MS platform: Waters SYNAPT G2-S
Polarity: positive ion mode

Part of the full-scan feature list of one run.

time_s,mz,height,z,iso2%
75,213.087,2.2e3,-,-
75,288.121,1.9e3,-,-
75,230.047,1.9e3,-,-
75,152.057,1.8e3,-,-
75,281.073,1.7e3,-,-
75,121.076,1.7e3,-,-
75,301.087,1.2e3,-,-
79,209.128,4.4e3,-,-
79,260.058,3.1e3,-,-
79,237.085,2.3e3,-,-
79,369.078,1.7e3,-,-
79,167.081,1.7e3,-,-
79,283.126,1.3e3,-,-
79,413.264,7.5e2,-,-
83,201.021,4.3e3,-,-
83,258.133,3.1e3,-,-
83,234.084,2.8e3,-,-
83,218.047,2.5e3,-,-
83,199.057,2.1e3,-,-
83,345.068,1.9e3,-,-
83,215.103,1.4e3,-,-
83,207.073,1.3e3,-,-
83,272.055,1.3e3,-,-
83,406.096,1.3e3,-,-
83,137.987,1.3e3,-,-
83,149.060,1.2e3,-,-
83,321.081,1.0e3,-,-
88,261.097,3.3e3,-,-
88,244.061,3.3e3,-,-
88,423.087,3.1e3,-,-
88,251.136,2.1e3,-,-
88,140.081,1.8e3,-,-
88,273.059,1.8e3,-,-
88,409.121,1.8e3,-,-
88,273.094,1.7e3,-,-
88,179.057,7.3e2,-,-
88,421.129,6.8e2,-,-
91,148.039,4.7e3,-,-
91,201.007,1.4e3,-,-
95,293.073,3.8e3,-,-
95,246.079,3.4e3,-,-
95,279.094,3.1e3,-,-
95,209.043,2.8e3,-,-
95,259.075,9.8e2,-,-
100,187.057,2.8e3,-,-
100,265.050,2.7e3,-,-
100,265.059,2.6e3,-,-
100,162.022,2.2e3,-,-
100,281.020,1.7e3,-,-
100,185.079,1.4e3,-,-
103,245.063,5.0e3,-,-
103,316.096,4.9e3,-,-
103,169.061,3.6e3,-,-
103,160.096,3.5e3,-,-
103,287.099,1.9e3,-,-
108,124.076,4.5e3,-,-
108,137.071,3.8e3,-,-
108,303.070,3.8e3,-,-
108,162.091,3.2e3,-,-
112,213.074,5.0e3,-,-
112,218.081,4.9e3,-,-
112,100.076,4.9e3,-,-
112,224.091,4.4e3,-,-
112,292.118,4.3e3,-,-
112,382.112,4.2e3,-,-
112,122.026,4.1e3,-,-
112,353.084,3.8e3,-,-
112,328.137,3.6e3,-,-
112,214.107,3.4e3,-,-
112,140.071,3.2e3,-,-
112,234.076,3.0e3,-,-
112,412.122,2.9e3,-,-
112,193.097,2.8e3,-,-
112,354.117,2.6e3,-,-
117,178.123,5.0e3,-,-
117,206.118,4.7e3,-,-
117,194.118,4.1e3,-,-
117,299.106,3.9e3,-,-
117,241.118,3.8e3,-,-
117,215.089,3.4e3,-,-
117,227.089,3.3e3,-,-
117,239.139,3.0e3,-,-
117,168.102,2.7e3,-,-
117,413.105,2.6e3,-,-
117,394.111,2.5e3,-,-
120,366.118,4.8e3,-,-
120,115.054,4.8e3,-,-
120,304.120,4.4e3,-,-
120,232.096,4.4e3,-,-
120,251.102,4.3e3,-,-
120,117.057,4.2e3,-,-
120,262.107,4.2e3,-,-
120,230.118,3.6e3,-,-
120,210.075,3.4e3,-,-
120,437.104,3.4e3,-,-
120,422.141,3.3e3,-,-
120,417.134,3.3e3,-,-
120,252.123,2.9e3,-,-
120,253.068,2.8e3,-,-
120,149.107,2.7e3,-,-
120,212.128,2.7e3,-,-
120,133.065,2.5e3,-,-
120,165.102,2.4e3,-,-
120,415.120,2.3e3,-,-
124,236.091,5.0e3,-,-
124,371.094,5.0e3,-,-
124,325.125,4.9e3,-,-
124,327.140,4.7e3,-,-
124,240.122,4.6e3,-,-
124,396.129,4.1e3,-,-
124,234.113,3.6e3,-,-
124,221.128,3.5e3,-,-
124,286.108,3.3e3,-,-
124,278.101,3.2e3,-,-
124,230.081,3.1e3,-,-
124,246.113,2.8e3,-,-
124,161.060,2.7e3,-,-
124,428.158,2.7e3,-,-
124,427.120,2.6e3,-,-
124,199.096,2.2e3,-,-
124,187.108,2.1e3,-,-
129,117.070,4.9e3,-,-
129,225.073,4.8e3,-,-
129,223.059,4.4e3,-,-
129,181.085,4.4e3,-,-
129,207.064,4.1e3,-,-
129,383.095,4.0e3,-,-
129,105.070,3.9e3,-,-
129,321.143,3.9e3,-,-
129,443.151,3.8e3,-,-
129,211.131,3.5e3,-,-
129,135.080,3.3e3,-,-
129,155.070,3.1e3,-,-
129,451.120,3.0e3,-,-
129,369.114,2.6e3,-,-
129,302.105,2.4e3,-,-
132,441.172,4.0e3,-,-
132,214.086,3.7e3,-,-
132,161.096,3.6e3,-,-
141,301.117,3.5e3,-,-
141,233.129,2.5e3,-,-
146,167.071,4.8e3,-,-
146,197.116,4.0e3,-,-
146,229.105,3.6e3,-,-
146,148.076,2.5e3,-,-
146,290.102,2.2e3,-,-
150,305.099,2.9e3,-,-
150,295.114,2.8e3,-,-
150,109.101,2.4e3,-,-
153,355.099,4.6e3,-,-
153,465.136,4.5e3,-,-
153,354.134,3.2e3,-,-
153,283.150,2.7e3,-,-
153,177.091,2.6e3,-,-
153,170.095,2.3e3,-,-
153,279.085,2.0e3,-,-
153,175.075,1.7e3,-,-
153,191.143,1.6e3,-,-
153,233.153,1.4e3,-,-
158,443.188,4.9e3,-,-
158,346.131,4.4e3,-,-
158,235.095,3.8e3,-,-
158,317.155,3.7e3,-,-
158,281.136,3.7e3,-,-
158,471.182,2.9e3,-,-
158,453.172,2.8e3,-,-
158,195.100,2.3e3,-,-
158,161.132,1.5e3,-,-
162,260.090,4.7e3,-,-
162,137.096,3.7e3,-,-
162,439.156,3.5e3,-,-
162,121.101,2.8e3,-,-
162,437.104,2.5e3,-,-
162,433.109,2.4e3,-,-
162,118.086,2.2e3,-,-
162,207.138,2.0e3,-,-
162,237.110,1.8e3,-,-
162,219.174,1.6e3,-,-
167,477.137,3.2e3,-,-
167,147.117,2.5e3,-,-
167,465.171,2.2e3,-,-
167,173.096,2.0e3,-,-
167,413.137,1.2e3,-,-
170,131.085,3.9e3,-,-
170,197.080,3.0e3,-,-
170,169.099,2.8e3,-,-
170,128.062,2.3e3,-,-
170,129.069,1.5e3,-,-
175,274.106,4.9e3,-,-
175,175.148,4.2e3,-,-
175,337.161,2.3e3,-,-
175,325.161,2.3e3,-,-
175,178.086,1.6e3,-,-
175,319.118,9.0e2,-,-
179,111.080,3.6e3,-,-
179,151.112,3.0e3,-,-
179,368.112,1.9e3,-,-
179,301.074,1.7e3,-,-
182,264.121,5.0e3,-,-
182,147.081,5.0e3,-,-
